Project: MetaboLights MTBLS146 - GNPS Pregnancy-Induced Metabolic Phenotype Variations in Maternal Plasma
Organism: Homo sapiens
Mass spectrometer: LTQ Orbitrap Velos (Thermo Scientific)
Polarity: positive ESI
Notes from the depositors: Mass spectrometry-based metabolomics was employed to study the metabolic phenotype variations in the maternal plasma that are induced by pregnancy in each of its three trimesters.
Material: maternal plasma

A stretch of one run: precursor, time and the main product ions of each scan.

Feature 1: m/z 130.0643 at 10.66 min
strong (>30%): 84.1032 102.1217
medium (5-30%): 85.0146 86.0490 87.0832 99.1345
weak (<5%): 57.0498 83.0644 101.1088 103.1416 110.0019

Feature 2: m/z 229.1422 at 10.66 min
strong (>30%): 129.0919 147.0708 211.1300
medium (5-30%): 111.1475 193.0989 197.0723 201.1023
weak (<5%): 117.1082 135.1128 155.0401 169.1825 171.2020 173.1987 175.1117 183.0863 185.0869 186.0305 187.0854 194.1733 199.0453 200.0669 202.0821 212.2193

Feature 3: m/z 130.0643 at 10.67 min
strong (>30%): 84.0684 87.0345 102.0767
medium (5-30%): 58.0789 86.0363 88.0808 98.1371 101.0175 113.1501
weak (<5%): 55.9557 89.1034 100.0865 103.0330 110.1151

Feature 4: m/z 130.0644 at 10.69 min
strong (>30%): 84.0771 86.9956
medium (5-30%): 85.1217 86.0432 98.1279 99.1093
weak (<5%): 100.0521 101.0684 103.0526 109.0762

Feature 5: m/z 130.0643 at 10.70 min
strong (>30%): 84.1039 87.0126
medium (5-30%): 86.0975 102.1364 112.0549 113.1363
weak (<5%): 82.0625 97.0858 99.9621 101.0723 103.1210 109.1474

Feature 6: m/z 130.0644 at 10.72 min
strong (>30%): 84.0704
medium (5-30%): 87.0720 98.1274 99.0690 112.1322
weak (<5%): 58.0882 71.1032 91.0019 100.0945 103.0929 116.1330

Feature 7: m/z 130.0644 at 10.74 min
strong (>30%): 87.0158 112.1332
medium (5-30%): 74.0940 86.0488 91.0481 99.0987 100.0979 103.0212
weak (<5%): 55.0024 68.0360 71.0161 104.9263 109.1424

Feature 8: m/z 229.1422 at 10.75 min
strong (>30%): 129.0886 147.0712 211.1338
medium (5-30%): 111.0646 141.1600 187.2301 193.1034 197.0464 201.1430
weak (<5%): 117.0994 155.1887 165.1758 169.1974 171.1818 172.9441 183.1698 184.1004 185.1609 186.0837 194.1882 199.0977 212.1928 213.1142

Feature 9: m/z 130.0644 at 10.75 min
strong (>30%): 84.0824 86.9659 102.1088
medium (5-30%): 74.1034 84.9945 86.0673 88.0708 98.0949 99.0540 112.0437
weak (<5%): 56.0583 70.0997 95.0493 101.0836 103.1343 107.0143 115.9252

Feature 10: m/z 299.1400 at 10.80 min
strong (>30%): 271.1783
medium (5-30%): 198.1033 211.1077 212.1341 226.1426 227.1281 238.1635 239.1599 240.1815 253.1810 254.1787 255.2046 256.1853 257.1951 272.1660 281.2267 282.2068 284.1463
weak (<5%): 183.1205 196.0882 197.0936 199.1176 210.1347 222.2322 225.1479 236.1047 241.2092 252.1242 258.1801 264.1159 266.1992 267.1991 269.1734 270.1964 283.1508 285.2023

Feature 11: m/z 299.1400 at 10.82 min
strong (>30%): 271.2179
medium (5-30%): 198.1455 211.1313 212.1864 225.1740 226.1767 238.2112 239.2165 240.2061 253.2014 254.1866 255.2445 256.2133 257.2089 272.2395 281.2621 282.2122 284.2094
weak (<5%): 183.1768 197.1671 199.1389 210.1636 213.1462 227.1981 229.2760 236.0698 241.1797 258.2015 264.2903 266.2605 267.2042 269.2212 270.2383 280.2941 283.2254 285.2724

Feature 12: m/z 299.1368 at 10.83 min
strong (>30%): 271.1959
medium (5-30%): 198.1110 211.1464 212.1389 225.1476 226.1464 227.1581 238.1793 239.1472 240.1796 253.1867 254.1762 255.1980 256.2221 257.1976 269.1921 272.2002 281.2018 282.1934 284.1925
weak (<5%): 120.1284 183.1890 196.1769 197.0829 199.1176 210.1392 229.2546 236.2403 241.1691 258.2574 264.2299 266.2379 267.1885 270.1638 283.1929 285.1546

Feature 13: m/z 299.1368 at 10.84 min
strong (>30%): 271.2225 284.1875
medium (5-30%): 198.1001 211.1331 212.1159 225.1316 226.1400 227.1497 238.1864 239.1628 240.1438 253.1920 254.1633 255.2127 256.1832 257.1880 272.1900 281.2212 282.1857
weak (<5%): 196.1629 197.0900 199.1862 210.1557 213.1309 222.1789 223.2085 236.1707 241.1506 258.1327 264.1978 266.2457 267.1915 269.1741 270.1947 283.1805 285.1357

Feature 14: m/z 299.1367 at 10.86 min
strong (>30%): 271.2404
medium (5-30%): 198.1684 211.1740 212.1623 225.1676 226.1720 227.1973 238.2227 239.2126 240.2478 253.2513 254.2264 255.2232 256.2611 257.2221 272.2436 281.2523 282.2324 284.2484
weak (<5%): 120.1578 183.1348 197.1403 210.2472 222.1653 224.2755 229.2312 236.1985 241.2192 258.2358 264.2221 266.2480 267.2731 269.1829 270.3347 283.2237 285.2142

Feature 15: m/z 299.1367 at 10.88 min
strong (>30%): 271.2401
medium (5-30%): 198.1465 211.1315 212.1566 225.1459 226.1812 227.1764 238.2045 239.1826 240.2046 253.2426 254.1908 255.2098 256.2096 257.2029 272.2345 281.2518 282.2165 284.2139
weak (<5%): 196.0808 197.1786 199.1949 210.1817 213.1754 222.1442 223.1068 229.2050 236.2318 241.2186 258.1669 266.1853 267.1689 269.2858 270.2766 283.2229 285.1760

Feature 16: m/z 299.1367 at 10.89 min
strong (>30%): 271.1861 284.1560
medium (5-30%): 198.0822 211.1079 212.1442 225.0740 226.1430 227.1315 238.1717 239.1347 240.1531 253.1571 254.1584 255.1901 256.2038 257.1777 269.1919 272.2130 281.2337 282.1509
weak (<5%): 183.1805 197.2082 199.1211 200.1049 210.1482 213.1353 222.0916 224.2091 236.0800 241.1323 258.2888 264.1115 267.1808 270.2155 283.1849 285.1360

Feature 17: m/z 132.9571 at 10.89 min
strong (>30%): 88.9890 101.0464 105.1111
medium (5-30%): 87.0513 88.0517
weak (<5%): 90.0321 106.1426 115.1219 119.0853

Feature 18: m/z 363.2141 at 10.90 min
strong (>30%): 309.2857 327.3066 345.3243
medium (5-30%): 121.1528 223.2139 241.2307 249.2491 251.2367 263.2556 267.2677 269.3050 279.2764 281.3006 285.2836 291.2699 297.2997 299.3091 315.2834 363.2184
weak (<5%): 147.1613 163.1710 171.1519 173.1039 175.1724 185.1617 187.2143 201.1562 209.1613 213.2666 225.1999 231.2286 239.2094 243.1900 261.2379 273.2422 287.2762

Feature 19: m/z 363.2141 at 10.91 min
strong (>30%): 309.2897 327.3645 345.3544
medium (5-30%): 223.2255 239.2253 241.2482 249.2227 251.2874 267.3020 269.2733 281.3146 285.2879 291.2968 297.3037 299.3235 315.3560
weak (<5%): 147.1894 163.1490 171.1630 173.1535 175.2227 187.1819 201.1825 207.2354 209.1698 211.2222 213.1577 225.2155 231.2105 243.3070 261.2575 263.2709 265.2936 273.2964 309.9712 317.3224

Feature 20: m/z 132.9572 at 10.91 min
strong (>30%): 88.9992 101.0587
weak (<5%): 90.0049 96.9824 103.0371 115.0841 119.0540 129.1622

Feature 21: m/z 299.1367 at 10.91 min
strong (>30%): 271.2358
medium (5-30%): 198.1193 212.1605 225.1607 226.1582 227.1694 238.2321 239.1959 240.1856 253.1895 254.2085 255.2479 256.2229 257.2069 272.2286 281.2545 282.2183 284.1971
weak (<5%): 197.1918 199.1866 210.1754 211.1496 213.2008 222.2089 223.1761 236.1403 241.1707 252.2244 258.2596 264.2614 266.2677 267.2559 269.1578 270.2536 283.2583 285.2571

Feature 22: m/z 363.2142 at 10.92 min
strong (>30%): 309.3148 327.3184 345.3517
medium (5-30%): 121.1336 223.2144 241.2624 249.2656 251.2523 263.2715 267.2748 269.3012 279.2783 281.2866 285.3080 291.2899 297.3228 299.3280 315.3276
weak (<5%): 145.1333 171.2164 173.1630 175.1708 185.1787 187.1234 201.2088 209.2689 211.1675 215.1831 225.2221 231.2306 239.1984 243.2244 253.2515 261.2799 265.2796 273.2410

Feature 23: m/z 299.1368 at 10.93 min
strong (>30%): 271.2305
medium (5-30%): 198.0976 212.1346 225.1311 226.1360 227.1923 238.1852 239.1656 240.1508 253.1749 254.1787 255.2188 256.1998 257.2181 272.1880 281.2041 282.2028 284.1797
weak (<5%): 183.1407 196.1775 197.1035 210.1101 211.1502 222.2427 229.2497 236.1920 241.1966 252.1934 258.2529 264.1206 266.2340 267.3150 269.2223 270.1955 283.2028 285.1694

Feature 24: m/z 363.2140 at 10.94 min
strong (>30%): 267.2594 309.3018 327.3184 345.3258
medium (5-30%): 121.1237 223.1780 225.2542 241.2204 249.2380 251.2493 269.2597 279.2509 281.2716 285.3114 291.2743 297.2782 299.3095 315.3022
weak (<5%): 147.0919 163.1347 171.0994 173.1988 183.1337 185.1448 187.1939 201.1095 207.2155 209.1744 215.2685 227.2062 231.2503 239.2922 261.2757 265.2845 273.2659 287.3182

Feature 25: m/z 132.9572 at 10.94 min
strong (>30%): 89.0021 101.0260 105.1306
medium (5-30%): 87.0628
weak (<5%): 90.0786 106.1458 119.1353

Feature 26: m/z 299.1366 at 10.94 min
strong (>30%): 271.2095
medium (5-30%): 198.1098 211.1772 212.1526 225.1383 226.1338 227.1580 238.1566 239.1797 240.1902 254.1914 255.2137 256.1914 257.2125 269.2100 272.2295 281.2544 282.2165 284.2054
weak (<5%): 183.2076 197.1178 199.1713 210.1963 213.2150 222.1747 223.2224 229.1884 236.1579 237.1839 241.1572 253.2047 258.1912 267.3109 270.2513 283.2213 285.1716

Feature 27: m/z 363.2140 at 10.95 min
strong (>30%): 267.2597 309.3053 327.2842 345.2825
medium (5-30%): 121.1032 223.1758 239.2480 241.2186 249.1938 251.2551 263.2969 269.2842 279.2618 281.2512 285.2667 291.2900 297.2892 299.2772 300.3750 315.3276
weak (<5%): 147.1486 163.1449 171.0767 175.1208 185.1484 187.1112 201.1546 207.1356 209.1626 225.1429 227.2440 229.2065 261.2538 265.2795 273.2660 327.9214

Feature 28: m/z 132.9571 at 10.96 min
strong (>30%): 88.9867 101.0402 105.0950
medium (5-30%): 87.0300
weak (<5%): 88.0762 90.0423 91.1233 93.1115 119.1357

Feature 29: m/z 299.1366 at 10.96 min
strong (>30%): 271.2002
medium (5-30%): 198.0930 211.1493 212.1010 225.0909 226.1551 238.1568 239.1585 240.1612 253.1945 254.1778 255.1852 256.2273 257.1867 272.2304 281.2183 282.2084 284.1570
weak (<5%): 120.1636 183.1719 197.1875 199.1201 210.1492 213.1592 223.1352 227.1646 229.1215 236.1856 241.1763 258.1551 264.1747 267.2760 269.2653 270.2268 283.2546 285.1592

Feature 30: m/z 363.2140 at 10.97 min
strong (>30%): 309.2360 327.2571 345.2898
medium (5-30%): 121.0954 223.1635 225.1714 241.2155 249.2001 251.2829 263.2515 267.2184 269.2435 279.2610 281.2419 285.2185 291.2574 297.2362 299.3641 300.3613 315.2902
weak (<5%): 147.1162 163.1107 171.1358 175.0979 183.1030 185.0731 187.0650 201.1104 209.1120 227.2110 239.1649 243.2657 265.1447 273.2460 287.2302 335.1474

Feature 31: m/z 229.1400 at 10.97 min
strong (>30%): 129.1214 147.1628 211.1273
medium (5-30%): 111.0426 187.2014 193.1398 197.2182 201.1289 202.1038 212.2539
weak (<5%): 117.1195 131.1289 141.1331 143.1138 151.1997 173.1612 185.1269 198.1480 199.1109 214.1543

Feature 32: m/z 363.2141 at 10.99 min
strong (>30%): 267.2606 309.2556 327.2881 345.2845
medium (5-30%): 121.1016 223.1844 241.1781 249.1820 251.1883 263.2825 269.2222 279.1959 281.2242 285.2193 291.2327 297.2703 299.2830 300.3445 315.2665
weak (<5%): 147.0826 163.2011 171.0973 173.1867 175.0991 185.1175 187.0983 201.1254 209.1487 225.1467 239.2043 243.2082 261.1158 273.2016 287.2847 301.3290 335.2831

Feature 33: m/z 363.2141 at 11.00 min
strong (>30%): 267.2733 309.3034 327.3127 345.3073
medium (5-30%): 121.1131 209.1276 223.2491 241.2269 249.2159 251.2397 263.2656 269.2669 279.2626 281.2759 285.2763 291.2929 297.2958 315.3099
weak (<5%): 135.1365 147.1455 171.1390 173.1557 175.2131 187.2318 211.1981 225.2821 227.1429 231.2240 239.2589 243.1931 265.3168 273.2552 287.3077 301.3604 327.9182 335.2562

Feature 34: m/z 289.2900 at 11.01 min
strong (>30%): 106.0837
medium (5-30%): 88.0988 107.0932 270.3369 271.3364
weak (<5%): 89.0987 102.1310

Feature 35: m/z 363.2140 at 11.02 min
strong (>30%): 309.2747 327.2727 345.2736
medium (5-30%): 121.0899 223.2039 225.2148 241.1743 249.1925 251.2229 263.2150 267.2583 269.2505 279.2782 281.2424 285.3372 291.2536 297.2523 299.2694 315.2953
weak (<5%): 135.1505 147.1832 171.1212 173.0514 175.1108 183.1403 187.1083 201.1205 209.1105 227.2354 231.2243 239.1848 243.1994 265.1760 273.2441 317.3279 335.1988

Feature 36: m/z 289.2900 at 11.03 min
strong (>30%): 106.1294 270.3220
medium (5-30%): 88.1059 102.1210 107.0898 244.3089
weak (<5%): 89.1058

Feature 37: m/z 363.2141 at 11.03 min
strong (>30%): 309.3078 327.2921 345.3004
medium (5-30%): 121.0880 223.1852 241.1990 249.2356 251.1761 263.2596 267.2458 269.2354 279.2342 281.2553 285.2597 291.2332 297.2721 299.2305 300.3242 315.2710
weak (<5%): 135.0810 147.0857 171.0849 173.1226 185.1152 187.0740 201.2143 207.1971 209.1373 225.1623 231.1797 239.1811 243.2091 265.1575 273.3110 287.2873 335.0971

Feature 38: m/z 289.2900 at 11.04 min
strong (>30%): 88.1163 106.1209
medium (5-30%): 107.1134
weak (<5%): 89.1145 103.1207

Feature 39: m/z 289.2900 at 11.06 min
strong (>30%): 227.2244 272.1747
medium (5-30%): 120.1083 170.1729 205.2068 213.1609 221.1236 229.1297 235.0900 238.1724 256.9469 261.3013 275.7065
weak (<5%): 117.1074 207.7721

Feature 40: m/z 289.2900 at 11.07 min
strong (>30%): 88.1101 106.1353 271.3367
medium (5-30%): 107.1237
weak (<5%): 89.0956
